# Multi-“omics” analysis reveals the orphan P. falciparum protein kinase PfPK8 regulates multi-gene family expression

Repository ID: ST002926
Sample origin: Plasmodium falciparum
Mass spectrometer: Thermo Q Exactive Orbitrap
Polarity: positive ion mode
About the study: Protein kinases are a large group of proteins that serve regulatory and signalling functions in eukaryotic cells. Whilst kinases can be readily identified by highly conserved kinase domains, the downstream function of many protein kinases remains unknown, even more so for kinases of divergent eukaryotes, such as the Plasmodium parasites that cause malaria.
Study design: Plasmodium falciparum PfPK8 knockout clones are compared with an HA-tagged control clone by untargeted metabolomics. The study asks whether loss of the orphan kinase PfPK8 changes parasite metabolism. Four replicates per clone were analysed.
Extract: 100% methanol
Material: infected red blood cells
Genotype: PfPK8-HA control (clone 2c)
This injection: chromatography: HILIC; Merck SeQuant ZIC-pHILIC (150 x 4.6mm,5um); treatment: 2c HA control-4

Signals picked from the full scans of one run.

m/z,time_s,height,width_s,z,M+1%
523.117,238,7.0e5,4,-,-
299.258,238,6.6e5,8,-,-
463.131,238,6.2e5,7,-,-
805.557,238,6.2e5,7,-,-
429.373,238,3.5e5,16,-,-
346.259,239,8.0e5,6,-,-
814.625,239,7.8e5,10,-,-
1203.332,239,7.1e5,7,-,-
322.078,239,5.9e5,16,-,-
389.112,240,1.0e6,10,-,-
287.222,240,8.6e5,10,-,-
752.517,240,3.4e5,6,-,-
833.587,241,1.1e6,15,-,-
87.287,241,9.4e5,9,-,-
273.206,241,8.0e5,7,-,-
89.954,241,7.9e5,9,-,-
224.064,241,5.3e5,6,-,-
759.644,241,5.1e5,9,-,-
820.589,241,4.3e5,9,-,-
89.618,241,3.4e5,12,-,-
85.842,241,3.2e5,23,-,-
87.063,242,8.5e5,12,-,-
778.537,243,9.7e5,9,1,36
271.226,243,8.8e5,7,-,-
823.602,243,7.0e5,11,-,-
189.640,243,3.1e5,11,-,-
681.520,244,8.3e5,28,-,-
332.243,244,6.8e5,14,-,-
189.892,244,3.4e5,16,-,-
332.119,246,9.4e5,8,-,-
318.227,246,8.7e5,9,-,-
184.074,246,4.8e5,42,-,-
301.200,246,2.6e5,6,-,-
340.241,247,3.5e5,11,-,-
87.846,247,3.0e5,26,-,-
245.174,248,1.0e6,6,-,-
777.615,248,7.6e5,12,-,-
789.542,248,4.3e5,13,-,-
86.066,249,1.1e6,15,-,-
87.063,249,7.5e5,6,-,-
750.592,249,5.8e5,7,-,-
190.395,249,3.4e5,53,-,-
800.613,251,4.0e5,5,-,-
778.598,251,3.6e5,13,-,-
248.185,251,3.0e5,5,-,-
1203.333,251,8.2e5,35,-,-
213.148,251,6.2e5,6,-,-
732.622,251,4.7e5,18,-,-
190.269,251,4.1e5,68,-,-
388.251,252,3.2e5,11,-,-
761.730,253,1.1e6,8,-,-
86.066,253,9.0e5,6,-,-
231.159,253,8.9e5,6,-,-
752.560,253,7.2e5,7,-,-
646.297,253,5.3e5,7,-,-
229.180,253,3.2e5,11,-,-
636.623,254,1.1e6,7,-,-
700.439,254,7.6e5,6,-,-
656.640,254,6.8e5,9,-,-
197.152,254,2.6e5,9,-,-
685.543,255,7.4e5,6,-,-
279.159,255,6.5e5,21,-,-
86.178,255,6.0e5,17,-,-
670.047,256,4.5e5,7,-,-
985.258,256,4.4e5,4,-,-
605.681,256,3.8e5,15,-,-
257.174,256,2.7e5,7,-,-
680.762,257,1.0e6,13,-,-
644.407,258,8.2e5,13,-,-
705.220,258,7.7e5,6,-,-
710.012,258,5.1e5,8,-,-
215.164,258,3.6e5,10,-,-
700.551,259,1.0e6,3,-,-
86.952,259,9.7e5,18,-,-
761.439,259,9.6e5,23,-,-
725.013,259,8.6e5,6,-,-
729.903,259,7.9e5,10,-,-
610.087,259,7.7e5,6,-,-
722.560,259,7.2e5,41,-,-
675.428,259,7.1e5,5,2,115
648.157,259,5.6e5,7,-,-
691.508,259,4.0e5,22,-,-
675.648,260,1.1e6,7,3,127
667.120,260,9.0e5,7,-,-
777.617,260,8.8e5,7,-,-
609.987,260,8.0e5,5,-,-
248.149,260,2.9e5,12,-,-
623.496,261,1.1e6,5,-,-
276.180,261,9.2e5,7,-,-
631.956,261,8.2e5,7,-,-
715.340,261,6.6e5,5,-,-
627.497,262,1.1e6,8,-,-
650.012,262,1.0e6,8,-,-
701.558,262,1.0e6,20,-,-
704.998,262,7.4e5,4,-,-
87.287,262,7.3e5,10,-,-
234.170,262,5.3e5,6,-,-
246.170,262,2.9e5,14,-,-
646.296,263,9.1e5,4,-,-
636.962,263,8.6e5,5,-,-
676.030,263,7.6e5,7,-,-
654.613,263,6.8e5,7,-,-
693.530,263,9.3e5,4,-,-
700.443,263,9.1e5,5,-,-
744.803,263,5.8e5,6,-,-
627.287,263,5.3e5,7,-,-
705.583,264,1.1e6,36,-,-
741.590,264,1.0e6,6,-,-
690.881,264,9.9e5,9,-,-
676.540,264,8.7e5,10,-,-
648.319,264,8.2e5,7,-,-
434.244,264,7.2e5,7,-,-
671.312,265,1.0e6,9,-,-
654.415,265,9.6e5,19,-,-
676.129,265,9.2e5,9,-,-
659.168,265,7.5e5,8,-,-
719.785,265,7.2e5,11,-,-
686.562,265,6.6e5,8,-,-
759.644,265,3.5e5,11,-,-
702.562,265,2.6e5,6,-,-
663.120,266,1.1e6,16,-,-
710.114,266,1.1e6,21,-,-
620.394,266,1.0e6,11,-,-
658.917,266,1.0e6,13,-,-
668.332,266,8.0e5,6,-,-
641.962,266,6.4e5,12,-,-
185.117,266,6.3e5,7,-,-
749.249,266,6.1e5,9,-,-
789.542,266,3.8e5,9,-,-
619.394,266,3.4e5,5,-,-
621.952,267,1.1e6,5,-,-
645.710,267,1.1e6,7,-,-
87.511,267,1.1e6,14,-,-
708.444,267,1.1e6,6,-,-
700.329,267,1.0e6,11,-,-
656.527,267,9.7e5,9,-,-
715.228,267,9.5e5,7,-,-
737.578,267,9.2e5,29,-,-
262.165,267,8.8e5,9,-,-
802.628,267,8.7e5,14,-,-
646.630,267,8.7e5,10,-,-
644.500,267,8.4e5,7,-,-
898.784,267,7.6e5,22,-,-
86.066,267,7.5e5,6,-,-
220.154,267,7.1e5,8,-,-
641.308,267,6.8e5,14,-,-
643.406,267,6.3e5,5,-,-
203.128,268,1.1e6,8,-,-
656.514,268,9.5e5,9,-,-
690.323,268,9.5e5,6,-,-
750.595,268,6.5e5,7,-,-
204.123,268,5.1e5,10,-,-
693.936,269,1.1e6,9,-,-
624.396,269,9.5e5,8,-,-
724.898,269,7.9e5,7,-,-
702.445,269,4.9e5,12,-,-
731.604,270,1.1e6,13,-,-
622.061,270,1.1e6,14,-,-
685.989,270,1.0e6,9,-,-
228.196,270,9.4e5,13,-,-
86.066,270,7.2e5,6,-,-
837.220,270,3.1e5,10,-,-
798.603,271,7.9e5,7,-,-
229.143,271,3.2e5,16,-,-
648.410,272,1.0e6,12,-,-
739.688,272,8.0e5,7,-,-
702.944,272,7.4e5,5,-,-
586.541,272,5.8e5,14,-,-
87.846,272,3.3e5,22,-,-
649.611,273,1.1e6,24,-,-
720.009,273,1.1e6,8,-,-
623.396,273,9.6e5,9,-,-
644.590,273,7.6e5,6,-,-
710.337,273,7.4e5,3,-,-
787.665,273,7.2e5,9,-,-
658.817,273,6.8e5,7,-,-
689.234,273,6.6e5,10,-,-
822.602,273,5.4e5,20,-,-
614.567,273,3.0e5,6,-,-
627.175,273,2.9e5,10,-,-
706.596,273,2.6e5,5,-,-
245.138,273,2.6e5,9,-,-
256.263,274,1.0e6,7,-,-
612.388,274,6.8e5,7,-,-
648.589,274,6.2e5,10,-,-
684.830,274,6.2e5,11,-,-
877.804,274,5.6e5,16,-,-
715.451,274,5.0e5,8,-,-
297.083,274,2.9e5,13,-,-
339.345,275,6.2e5,6,-,-
171.149,275,2.8e5,19,-,-
663.220,276,1.0e6,17,-,-
618.992,276,1.0e6,12,-,-
86.066,276,6.2e5,6,-,-
689.436,276,6.0e5,10,-,-
86.952,276,5.8e5,6,-,-
87.063,276,2.6e5,39,-,-
666.087,276,1.0e6,11,-,-
614.692,276,9.7e5,8,-,-
729.524,276,8.9e5,4,-,-
641.740,276,8.7e5,19,-,-
1206.317,276,7.5e5,6,-,-
614.390,276,7.0e5,5,-,-
213.112,276,6.7e5,7,-,-
902.815,276,5.7e5,7,-,-
276.181,276,2.5e5,6,-,-
626.570,276,2.4e5,9,-,-
357.282,276,2.1e5,10,-,-
641.631,277,8.3e5,4,-,-
388.252,277,7.6e5,7,-,-
231.122,277,5.8e5,5,-,-
248.149,278,8.2e5,9,-,-
171.101,278,7.5e5,8,-,-
651.189,278,6.4e5,6,-,-
87.511,279,9.5e5,5,-,-
244.190,279,6.4e5,7,-,-
86.952,279,6.1e5,4,-,-
268.190,279,5.7e5,9,-,-
719.897,279,5.5e5,9,-,-
836.221,279,5.0e5,14,-,-
835.222,279,4.7e5,12,-,-
800.617,279,4.4e5,10,-,-
183.101,279,2.6e5,11,-,-
685.032,280,9.2e5,8,-,-
764.532,280,3.4e5,18,-,-
714.784,280,3.3e5,7,-,-
654.514,280,3.3e5,9,-,-
733.615,280,3.2e5,6,-,-
661.422,280,2.9e5,11,-,-
508.376,281,1.0e6,12,-,-
428.373,281,5.9e5,17,-,-
206.139,281,5.9e5,6,-,-
480.310,281,5.8e5,12,-,-
146.980,281,2.7e5,17,-,-
518.323,281,2.3e5,6,-,-
315.300,281,2.3e5,6,-,-
86.728,281,1.9e5,5,-,-
645.408,282,1.1e6,8,-,-
122.096,282,9.1e5,22,-,-
656.193,282,8.7e5,6,-,-
876.800,282,7.5e5,20,-,-
636.701,282,6.0e5,6,-,-
850.785,282,5.6e5,9,-,-
525.375,282,5.3e5,7,-,-
378.348,282,5.0e5,9,-,-
899.788,282,4.9e5,6,-,-
494.360,282,4.9e5,6,-,-
339.289,282,4.3e5,12,-,-
758.642,282,3.4e5,7,-,-
85.842,282,1.7e5,6,-,-
497.343,283,9.1e5,6,-,-
520.339,283,8.7e5,8,-,-
689.334,283,7.8e5,7,-,-
705.331,283,5.5e5,6,-,-
848.768,283,5.5e5,14,-,-
199.096,283,4.7e5,6,-,-
651.413,284,1.1e6,7,-,-
217.107,284,1.0e6,7,-,-
234.133,284,8.0e5,8,-,-
86.952,284,7.0e5,9,-,-
900.797,284,6.8e5,14,-,-
875.785,284,5.1e5,11,-,-
482.325,284,3.9e5,8,-,-
756.483,284,3.1e5,14,-,-
454.294,285,7.6e5,6,-,-
651.300,285,7.3e5,6,-,-
452.314,285,6.3e5,6,-,-
671.624,285,6.2e5,6,-,-
215.128,285,5.6e5,12,-,-
173.117,285,3.8e5,6,-,-
155.106,285,2.8e5,6,-,-
348.256,286,8.8e5,6,-,-
175.096,287,1.1e6,5,-,-
143.070,287,1.0e6,5,-,-
486.318,287,9.8e5,5,-,-
171.065,287,9.7e5,4,-,-
396.225,287,9.7e5,4,-,-
185.081,287,9.6e5,5,-,-
597.432,287,9.5e5,4,-,-
218.138,287,9.1e5,7,-,-
410.240,287,9.0e5,7,-,-
169.086,287,7.2e5,7,-,-
124.087,287,6.9e5,15,-,-
230.139,287,6.6e5,5,-,-
239.138,287,6.1e5,10,-,-
440.250,287,5.6e5,8,-,-
187.096,287,3.6e5,6,-,-
468.344,287,3.2e5,7,-,-
122.171,287,2.6e5,4,-,-
185.117,287,2.1e5,7,-,-
500.270,288,1.1e6,5,-,-
549.748,288,1.1e6,6,2,35
470.261,288,1.1e6,4,-,-
520.240,288,1.1e6,5,-,-
344.228,288,1.0e6,4,-,-
232.154,288,1.0e6,5,-,-
359.217,288,1.0e6,6,-,-
627.798,288,9.2e5,7,-,-
361.139,288,8.5e5,5,-,-
265.644,288,7.8e5,4,-,-
339.753,288,7.1e5,4,-,-
204.123,288,6.9e5,10,-,-
467.331,288,6.8e5,11,-,-
331.254,289,7.9e5,6,-,-
86.066,289,6.8e5,12,-,-
239.149,289,6.6e5,8,-,-
792.557,290,1.1e6,12,-,-
198.076,290,7.6e5,7,-,-
141.091,291,2.4e5,11,-,-
690.506,292,9.5e5,9,-,-
87.287,292,6.9e5,10,-,-
267.268,292,6.3e5,6,-,-
419.213,292,3.0e5,12,-,-
739.509,292,2.5e5,7,-,-
85.842,292,2.3e5,8,-,-
173.081,292,2.1e5,7,-,-
231.170,293,1.1e6,12,-,-
832.584,293,8.0e5,6,-,-
228.179,293,7.9e5,14,-,-
86.952,293,7.3e5,19,-,-
882.604,293,6.6e5,7,-,-
785.651,293,6.2e5,18,-,-
86.178,293,3.0e5,28,-,-
193.600,293,3.0e5,44,-,-
1056.291,294,9.4e5,94,-,-
190.107,294,6.1e5,11,-,-
632.525,295,8.8e5,47,-,-
795.575,295,7.0e5,18,-,-
376.367,295,3.2e5,16,-,-
203.139,296,7.6e5,15,-,-
146.081,296,7.6e5,6,-,-
260.169,296,6.9e5,11,-,-
87.287,296,6.0e5,7,-,-
166.050,296,6.0e5,10,-,-
229.154,296,4.9e5,10,-,-
765.606,296,4.6e5,14,-,-
447.384,296,2.5e5,6,-,-
584.525,297,1.1e6,25,-,-
802.629,297,7.3e5,9,-,-
239.237,297,5.9e5,10,-,-
403.197,297,5.1e5,11,-,-
298.310,297,3.1e5,22,-,-
303.253,297,2.7e5,5,-,-
256.175,298,3.0e5,24,-,-
100.075,299,9.1e5,25,-,-
759.222,299,5.2e5,15,-,-
608.524,300,1.1e6,44,-,-
981.277,300,1.1e6,18,-,-
834.227,300,6.8e5,12,1,33
611.184,300,4.7e5,14,-,-
812.676,300,3.1e5,7,-,-
87.176,301,1.1e6,9,-,-
86.066,301,6.7e5,9,-,-
429.373,301,6.5e5,10,-,-
750.593,301,5.8e5,39,-,-
169.086,301,2.5e5,18,-,-
801.619,301,2.1e5,8,-,-
622.541,301,2.0e5,6,-,-
195.123,302,1.1e6,34,-,-
87.511,302,1.0e6,16,-,-
1054.296,302,9.2e5,18,-,-
1203.334,302,6.1e5,9,-,-
663.575,302,4.7e5,9,-,-
299.306,302,2.0e5,9,-,-
171.113,304,1.0e6,20,-,-
245.149,304,6.9e5,22,-,-
101.071,304,5.1e5,6,-,-
269.161,304,5.1e5,7,-,-
257.267,304,2.8e5,7,-,-
86.178,304,2.7e5,39,-,-
146.081,305,8.9e5,12,-,-
658.540,305,6.4e5,22,-,-
814.623,305,6.4e5,36,-,-
213.098,305,6.0e5,7,-,-
686.570,305,5.0e5,10,-,-
258.181,305,5.0e5,19,-,-
361.322,305,4.5e5,19,-,-
609.529,305,4.5e5,21,-,-
675.541,305,4.0e5,8,-,-
87.846,305,2.9e5,22,-,-
793.560,306,4.0e5,8,-,-
822.601,306,3.5e5,24,-,-
349.766,307,8.3e5,9,-,-
130.050,307,5.0e5,9,-,-
664.583,307,4.7e5,4,-,-
760.469,308,1.1e6,11,-,-
832.239,308,4.6e5,33,-,-
688.585,308,4.5e5,12,-,-
578.523,308,3.9e5,9,-,-
161.096,308,3.8e5,8,-,-
1059.283,308,2.2e5,7,-,-
397.272,309,6.5e5,11,-,-
603.534,309,6.4e5,9,-,-
214.090,309,5.8e5,8,-,-
369.241,309,3.0e5,22,-,-
385.347,309,1.8e5,5,-,-
348.773,310,1.0e6,12,-,-
834.232,310,4.4e5,10,-,-
812.676,310,4.0e5,8,-,-
624.555,311,7.8e5,13,-,-
